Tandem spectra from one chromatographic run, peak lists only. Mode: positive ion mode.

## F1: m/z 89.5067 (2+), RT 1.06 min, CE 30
77.999	100
87.004	84
44.049	58
113.964	53
42.034	15
82.997	10
68.994	10
131.974	7
98.512	5
89.507	5
87.505	4
72.044	3
78.500	2
77.500	2
88.005	2
66.491	2
167.187	1
122.964	1
42.352	1
47.413	1
114.967	1
72.810	1
83.478	1

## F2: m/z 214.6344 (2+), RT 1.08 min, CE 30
72.081	100
329.193	33
175.119	21
70.065	9
272.171	9
127.087	7
55.054	6
312.166	5
330.196	5
129.102	4
155.081	4
73.084	3
152.070	3
255.145	3
157.096	2
158.092	2
116.071	2
136.590	2
86.096	2
84.081	2
197.165	2
60.056	2
112.087	2
71.069	2
114.102	1
187.107	1
293.172	1
176.122	1

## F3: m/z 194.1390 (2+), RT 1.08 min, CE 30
86.096	100
274.187	40
84.081	33
129.102	23
175.119	23
69.070	23
194.136	21
72.081	20
162.112	19
88.076	16
148.076	15
146.605	15
116.107	13
100.112	12
84.044	11
147.113	10
170.914	9
75.068	8
69.034	8
109.028	8
130.050	8
130.086	8
58.065	8
132.101	7
70.065	7
143.118	7
133.110	6
71.049	6

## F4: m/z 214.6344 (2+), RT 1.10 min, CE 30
72.081	100
329.193	31
175.119	19
272.172	9
70.065	7
330.196	7
127.087	5
73.084	4
55.054	4
312.166	4
155.082	3
255.146	3
129.103	3
158.093	2
136.590	2
114.103	2
116.071	2
112.087	2
157.097	2
86.097	1
152.083	1
176.122	1
152.069	1
273.173	1
60.056	1

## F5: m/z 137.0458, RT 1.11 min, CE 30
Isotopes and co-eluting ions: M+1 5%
137.046	100
121.065	4

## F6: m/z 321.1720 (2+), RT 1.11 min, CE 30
70.065	100
400.231	83
249.145	45
329.193	39
497.284	21
117.066	18
127.087	17
141.102	16
401.234	14
145.061	13
155.081	10
249.647	10
255.146	8
169.097	7
72.081	7
175.119	7
312.167	6
330.196	5
383.205	5
498.286	5
554.305	4
242.114	4
71.069	4
272.171	4
226.119	3
212.140	3
414.237	2
277.657	2

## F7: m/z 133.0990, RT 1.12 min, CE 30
87.100	100
86.096	35
70.073	3
69.070	2

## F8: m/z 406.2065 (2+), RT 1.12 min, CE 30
137.046	100
187.108	49
625.305	35
427.241	23
597.311	22
455.236	17
86.060	11
197.103	8
626.310	8
357.177	7
121.065	7
214.130	6
598.313	5
244.129	5
138.092	4
171.076	4
270.648	4
188.107	4
428.245	3
304.152	3
155.082	3
456.239	3
347.685	3
384.197	3
299.159	3
284.646	2
361.682	2
313.155	2

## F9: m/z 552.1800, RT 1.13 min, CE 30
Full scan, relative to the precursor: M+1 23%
152.057	100
137.046	5
70.065	4
127.086	2
288.939	2
129.102	2
284.125	2
86.060	1

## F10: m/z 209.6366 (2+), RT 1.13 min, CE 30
129.102	100
86.096	67
74.060	37
84.081	29
120.066	26
186.124	22
102.055	18
164.107	16
125.071	11
281.196	9
130.050	9
56.049	8
84.045	8
70.065	8
169.098	6
242.188	5
197.164	5
270.184	5
299.208	4
181.133	4
139.086	4
69.070	3
157.108	3
200.631	3
130.106	3
87.100	3
112.086	3
96.045	3

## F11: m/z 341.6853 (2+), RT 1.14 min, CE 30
457.252	100
329.193	100
277.656	77
440.226	49
101.071	40
127.087	39
554.304	35
115.087	32
439.242	28
269.142	27
129.066	26
155.081	25
226.118	22
175.119	19
611.327	19
458.254	19
244.165	16
278.157	15
330.196	13
255.144	10
272.172	10
198.123	10
555.311	10
312.167	10
441.227	9
269.642	9
283.139	8
84.045	6

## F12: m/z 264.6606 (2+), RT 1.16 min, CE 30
129.102	100
72.081	47
244.166	28
372.224	27
301.187	22
70.065	19
157.097	12
246.133	10
147.113	8
200.128	8
226.155	8
228.122	7
101.071	7
84.081	7
127.087	7
155.082	6
86.096	6
130.106	4
201.123	4
218.138	4
373.227	4
129.066	3
245.169	3
130.087	3
302.190	2
400.256	2
101.107	2
143.118	2

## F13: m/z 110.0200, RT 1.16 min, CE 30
77.999	100
87.004	87
42.034	12
68.993	6
88.004	6
82.997	3
78.999	3
90.008	2
110.020	2
96.009	2
98.014	2
99.014	1

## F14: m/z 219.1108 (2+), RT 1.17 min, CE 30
84.044	100
86.096	80
156.077	72
74.060	61
110.071	20
118.086	16
173.128	13
72.081	11
90.055	6
326.183	6
143.118	5
141.065	5
84.081	5
269.162	4
120.081	4
201.094	4
70.065	4
201.124	4
157.080	3
60.044	3
96.044	3
85.047	3
85.028	3
88.039	3
175.118	3
175.087	3
51.565	2
226.937	2

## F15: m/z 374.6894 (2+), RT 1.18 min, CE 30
86.096	100
129.102	35
84.081	23
147.113	20
635.290	19
258.145	14
231.098	13
387.188	10
187.144	10
276.155	10
215.138	8
130.086	8
260.197	7
142.123	7
241.083	6
534.246	6
102.055	6
201.123	6
516.231	6
360.140	5
240.134	5
636.293	5
133.061	5
203.103	5
259.093	5
226.119	4
132.102	4
87.100	4

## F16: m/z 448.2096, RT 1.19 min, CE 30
317.116	100
227.115	25
271.110	22
299.104	21
226.113	20
289.121	16
188.037	14
86.096	14
318.119	6
132.102	4
255.115	4
204.032	3
212.037	3
129.102	2
70.065	2
186.021	2
269.093	1
358.144	1
213.040	1
260.041	1
272.115	1
210.081	1
72.081	1

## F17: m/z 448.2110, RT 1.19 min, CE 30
317.116	100
271.110	25
227.116	24
226.113	22
299.103	19
86.096	16
188.037	16
289.120	13
318.119	7
255.116	4
132.102	4
212.037	3
204.032	3
186.021	2
72.081	2
272.115	2
263.102	2
300.107	2
129.103	2
273.123	2
213.039	1
70.065	1
358.142	1
225.103	1
188.057	1
260.041	1
312.137	1
210.083	1

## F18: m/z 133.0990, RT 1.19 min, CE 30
87.100	100
86.096	38

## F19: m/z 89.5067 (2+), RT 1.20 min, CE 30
87.004	100
77.999	90
44.049	31
113.964	31
42.034	10
131.974	8
98.512	8
89.507	7
68.993	5
87.505	5
82.996	4
78.500	3
96.009	3
86.506	2
77.500	1
57.486	1
66.491	1
72.045	1

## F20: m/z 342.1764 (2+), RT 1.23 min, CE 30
278.148	100
458.236	87
329.193	71
127.087	45
440.225	36
278.649	27
457.252	27
101.071	26
277.656	20
555.288	20
155.082	19
459.237	18
129.066	18
175.119	14
269.142	13
272.171	13
554.301	11
115.087	10
612.309	9
441.224	8
255.146	8
330.195	8
439.240	8
395.204	8
226.119	7
312.165	7
306.660	7
162.076	7

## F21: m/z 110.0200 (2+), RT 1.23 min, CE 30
77.999	100
87.004	99
89.507	42
113.964	31
98.512	29
131.974	10
68.993	6
88.004	6
87.505	5
78.500	5
99.512	4
110.020	4
90.008	3
99.013	3
82.997	2
96.009	2
90.507	2
86.506	2
78.999	2
77.500	2
98.014	2
66.491	1
114.965	1

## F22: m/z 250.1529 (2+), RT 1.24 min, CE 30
72.081	100
143.118	77
329.193	68
70.065	34
175.119	34
312.165	12
86.096	11
428.264	10
127.086	9
330.196	9
171.112	8
255.145	8
215.114	7
155.081	7
84.081	6
272.172	6
401.232	6
129.102	6
144.121	6
71.069	5
110.071	5
84.044	5
73.084	4
116.070	4
158.092	4
70.029	4
294.156	3
156.077	3

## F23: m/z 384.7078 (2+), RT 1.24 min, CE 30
320.177	100
86.060	85
101.071	71
526.298	56
469.277	43
639.346	39
129.066	33
320.678	32
171.076	32
143.081	31
301.187	27
396.188	26
235.142	19
527.302	17
244.166	15
640.348	14
470.279	13
84.081	12
129.102	11
372.223	9
147.113	8
155.081	7
226.155	7
321.181	7
311.171	6
127.087	6
482.253	6
339.166	6

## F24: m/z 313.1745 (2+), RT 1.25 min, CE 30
70.065	100
400.230	74
249.145	35
329.193	30
127.087	19
401.233	16
141.102	13
155.082	11
129.066	11
497.283	11
249.647	10
101.071	10
175.119	8
554.306	7
255.145	7
169.097	6
226.119	6
330.196	5
383.205	4
71.068	4
498.286	4
272.172	4
86.096	4
277.657	2
110.071	2
72.081	2
158.093	2
84.081	2

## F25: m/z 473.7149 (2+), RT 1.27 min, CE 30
187.108	100
760.322	51
155.082	24
732.327	23
244.129	21
127.087	18
761.325	13
602.255	12
742.312	11
716.295	10
675.310	8
574.257	7
188.112	6
733.330	5
685.290	5
145.061	5
703.299	5
117.066	5
616.266	5
116.071	4
226.119	4
659.282	4
688.308	4
129.102	4
802.368	4
598.257	4
320.128	4
317.144	3

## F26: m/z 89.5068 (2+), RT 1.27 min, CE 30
77.999	100
87.004	83
113.964	56
44.049	27
42.034	18
82.997	12
68.993	9
131.974	7
87.505	6
89.507	6
98.512	5
78.500	4
96.009	3
86.506	1
98.014	1
66.491	1
54.994	1
122.963	1
77.500	1
43.730	1

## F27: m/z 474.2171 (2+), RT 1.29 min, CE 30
187.108	100
760.323	48
732.325	24
155.081	22
244.129	20
761.322	18
127.086	14
602.252	11
742.311	11
188.112	9
716.298	9
675.307	8
574.259	7
733.334	7
145.062	6
703.312	5
117.066	5
116.071	5
501.243	4
743.315	4
717.301	4
688.309	4
416.191	4
603.256	4
685.292	4
673.288	4
616.273	4
320.127	4

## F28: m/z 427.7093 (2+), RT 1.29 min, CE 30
668.348	100
329.193	64
277.656	56
159.076	52
554.305	51
187.071	46
141.066	42
611.328	32
669.351	28
130.050	27
457.251	25
102.055	21
170.045	18
127.087	17
226.118	16
272.173	16
440.226	15
115.087	15
278.155	14
155.081	14
269.142	13
312.167	13
175.119	13
124.040	13
555.309	12
612.333	12
244.129	12
255.145	12

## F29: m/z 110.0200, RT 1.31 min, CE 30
77.999	100
87.004	89
42.034	11
68.993	6
88.004	5
82.997	3
110.020	2
90.008	2
78.999	2
96.009	2
99.014	1
98.014	1

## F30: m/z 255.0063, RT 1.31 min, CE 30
195.113	100
196.116	24
211.016	17
194.129	14
229.027	8
237.135	7
227.011	4
238.138	3
167.118	3
212.139	2
255.006	2

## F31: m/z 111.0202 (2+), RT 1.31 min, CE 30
88.004	100
99.512	59
90.507	36
78.999	34
78.500	18
77.999	17
87.004	17
87.505	16
133.975	13
115.964	11
97.010	11
90.008	8
89.002	8
138.980	8
113.964	7
99.013	6
111.020	5
88.506	4
100.510	4
91.505	4
89.507	4
68.049	4
100.014	4
94.029	3
114.966	3
79.997	3
83.997	3
83.049	2

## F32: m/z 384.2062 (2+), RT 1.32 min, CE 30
320.177	100
86.060	85
101.071	74
526.299	62
469.277	43
639.346	39
171.076	30
129.066	28
396.188	27
143.082	26
301.187	24
320.678	21
235.142	15
129.102	12
481.252	11
527.300	11
244.166	11
372.225	10
640.351	10
84.081	10
470.281	8
147.113	8
339.169	7
311.171	7
511.251	5
226.119	5
155.082	4
226.155	4

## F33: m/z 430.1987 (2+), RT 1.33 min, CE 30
187.108	100
673.291	63
155.082	27
645.296	27
244.130	23
127.087	20
674.292	19
655.281	15
515.219	15
629.268	12
487.225	10
329.157	9
616.268	8
588.274	8
501.242	8
598.259	7
129.102	7
656.276	6
116.071	6
188.111	6
572.240	6
226.120	5
173.092	5
646.302	5
601.273	5
306.638	4
187.074	4
115.087	4

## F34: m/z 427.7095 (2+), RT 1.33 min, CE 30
668.348	100
159.076	69
329.193	65
141.066	52
187.071	50
277.656	50
554.305	43
669.349	39
611.326	32
457.252	26
102.055	22
130.050	19
269.141	18
440.226	16
226.119	15
278.157	15
115.087	15
555.307	14
175.119	13
127.087	13
312.167	13
170.045	12
124.039	12
272.173	11
155.082	10
244.093	10
612.327	9
330.196	9

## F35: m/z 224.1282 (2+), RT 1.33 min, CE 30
224.128	100
165.055	35
121.065	10
129.102	9
86.096	7
58.065	6
93.070	6
60.081	5
84.081	5
200.972	4
60.044	4
79.054	3
170.060	2
147.113	2
156.982	2
155.974	2
72.081	2
137.964	1
130.086	1
143.119	1
138.972	1
159.946	1
182.961	1
173.129	1
74.060	1
69.070	1
102.055	1
84.044	1

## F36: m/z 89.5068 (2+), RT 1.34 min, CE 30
77.999	100
87.004	81
113.964	51
44.049	20
42.034	16
82.997	12
68.993	9
131.974	7
89.507	6
87.505	5
98.512	4
78.500	4
45.034	3
96.009	2
122.964	2
114.967	1
72.938	1

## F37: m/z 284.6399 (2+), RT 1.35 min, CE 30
70.065	100
127.087	43
152.057	35
155.081	29
169.097	22
141.102	22
325.151	21
116.071	19
84.044	15
130.050	13
244.129	13
86.060	10
187.108	9
268.130	7
86.096	7
147.076	7
72.081	7
110.071	6
301.150	6
171.077	5
102.055	5
297.154	4
414.198	4
129.102	4
227.102	4
228.098	3
71.069	3
101.071	3

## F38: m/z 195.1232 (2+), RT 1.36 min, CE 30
167.118	100
86.096	78
129.102	61
125.071	48
84.081	43
98.060	21
70.065	20
89.060	12
69.070	10
84.044	10
240.133	9
132.102	9
106.573	8
153.066	8

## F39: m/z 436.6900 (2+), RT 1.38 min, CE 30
189.087	100
628.268	22
159.076	12
101.071	12
187.071	9
266.111	8
629.270	7
141.066	6
169.097	6
226.118	5
315.129	5
155.081	4
190.091	4
394.171	4
127.087	4
102.055	4
610.268	4
141.103	4
314.639	4
352.190	3
244.130	3
240.098	3
115.087	3
171.077	3
430.197	3
309.157	3
295.141	3
276.118	2

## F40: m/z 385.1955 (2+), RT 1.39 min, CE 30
526.298	100
173.056	52
301.187	46
469.277	40
597.335	38
244.165	33
527.301	29
159.076	27
127.050	25
101.071	20
86.060	16
320.678	16
235.142	15
155.081	15
470.278	15
127.086	12
372.223	12
187.070	12
129.066	11
129.102	10
598.334	10
216.098	10
210.088	9
226.153	9
640.346	8
198.087	8
255.109	8
147.113	7

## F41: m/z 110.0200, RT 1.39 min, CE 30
77.999	100
87.004	81
42.034	13
68.993	6
88.004	6
82.997	3
78.999	3
90.008	2
110.020	2
99.013	1
98.014	1
96.009	1

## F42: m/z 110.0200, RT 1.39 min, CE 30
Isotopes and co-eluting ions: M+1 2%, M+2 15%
88.004	100
78.999	32
87.004	19
77.999	17
42.034	12
97.009	12
89.002	9
90.008	7
99.013	6
100.014	3
79.997	2
69.994	2
91.009	2
83.997	2
83.049	1
94.029	1
68.050	1
93.002	1
70.942	1
98.007	1

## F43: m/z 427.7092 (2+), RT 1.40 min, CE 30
668.347	100
159.076	65
329.193	54
141.066	53
187.071	39
277.655	36
554.305	33
669.348	27
102.055	20
457.252	20
611.328	18
440.225	14
555.303	14
269.141	13
124.039	12
226.119	11
115.087	10
272.172	10
278.156	10
312.167	9
127.086	9
155.082	8
255.145	8
175.119	7
130.050	7
306.166	6
244.093	6
330.196	5

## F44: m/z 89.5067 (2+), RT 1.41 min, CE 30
77.999	100
87.004	79
113.964	57
42.034	17
44.049	16
82.997	12
68.993	10
131.974	7
89.507	7
78.501	5
87.506	4
98.512	4
96.009	3
114.966	2
122.964	2
112.966	1
107.020	1
77.500	1
86.506	1

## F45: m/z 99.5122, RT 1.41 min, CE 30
88.004	100
71.049	99
78.999	98
58.029	68
69.033	63
43.018	45
72.044	42
72.081	41
82.065	34
83.013	26

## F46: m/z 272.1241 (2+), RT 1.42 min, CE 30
70.065	100
171.076	33
159.076	28
187.108	28
141.066	21
102.055	14
86.060	13
187.072	12
143.082	12
90.055	12
175.119	11
86.096	11
84.044	10
129.102	9
110.071	9
155.081	8
244.129	8
72.081	7
124.039	6
357.140	5
127.086	5
329.146	4
156.077	4
225.087	4
60.044	4
228.097	3
84.081	3
197.129	3

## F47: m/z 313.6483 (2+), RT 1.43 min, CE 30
130.050	100
70.065	95
72.081	85
84.044	81
195.088	73
86.097	73
147.076	46
110.071	44
400.232	34
129.102	33
118.086	31
101.071	29
167.093	24
178.061	22
102.055	22
127.087	20
367.136	18
155.081	17
263.150	16
226.616	16
329.195	15
249.145	15
84.081	15
217.611	13
349.125	13
480.222	13
189.592	12
199.108	12

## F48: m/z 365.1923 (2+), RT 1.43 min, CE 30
281.149	100
329.171	44
311.160	21
86.096	20
347.181	20
203.139	18
230.139	15
168.066	12
232.118	8
164.106	6
159.076	6
196.134	6
234.097	5
212.129	5
216.087	3
282.153	3
542.298	3
293.150	3
127.087	2
129.102	2
110.071	2
263.139	2
155.080	2
317.183	2
84.081	2
152.057	2
194.117	2
156.077	2

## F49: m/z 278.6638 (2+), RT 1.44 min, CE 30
72.081	100
329.193	56
101.071	54
428.262	34
70.065	29
175.119	22
129.066	21
86.097	14
312.166	11
255.144	10
272.172	9
129.102	9
330.195	9
166.053	8
143.118	8
84.081	7
149.023	6
411.237	6
156.076	5
429.263	5
157.097	5
84.045	5
127.087	5
110.071	5
329.239	4
183.113	4
102.074	4
112.087	4

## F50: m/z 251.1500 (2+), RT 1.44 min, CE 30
251.150	100
110.071	15
166.061	13
223.155	13
86.096	10
178.134	7
234.123	4
70.065	3
84.081	3
129.102	3
72.081	2
138.066	2
272.173	1
136.076	1
206.129	1
223.110	1
69.070	1
233.141	1
84.044	1
60.044	1
175.119	1
147.113	1
178.087	1

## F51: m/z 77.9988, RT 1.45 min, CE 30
41.589	100
70.270	100
71.531	98

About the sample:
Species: Lacticaseibacillus casei
Mass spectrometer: Thermo Orbitrap Exploris 120
Run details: material: bacterial cells; time: 2 hours; dose: 1.5 mM; method: positive ion mode, reversed phase; genotype: wild type; medium: MRS; treatment: hydrogen peroxide oxidative stress
Study: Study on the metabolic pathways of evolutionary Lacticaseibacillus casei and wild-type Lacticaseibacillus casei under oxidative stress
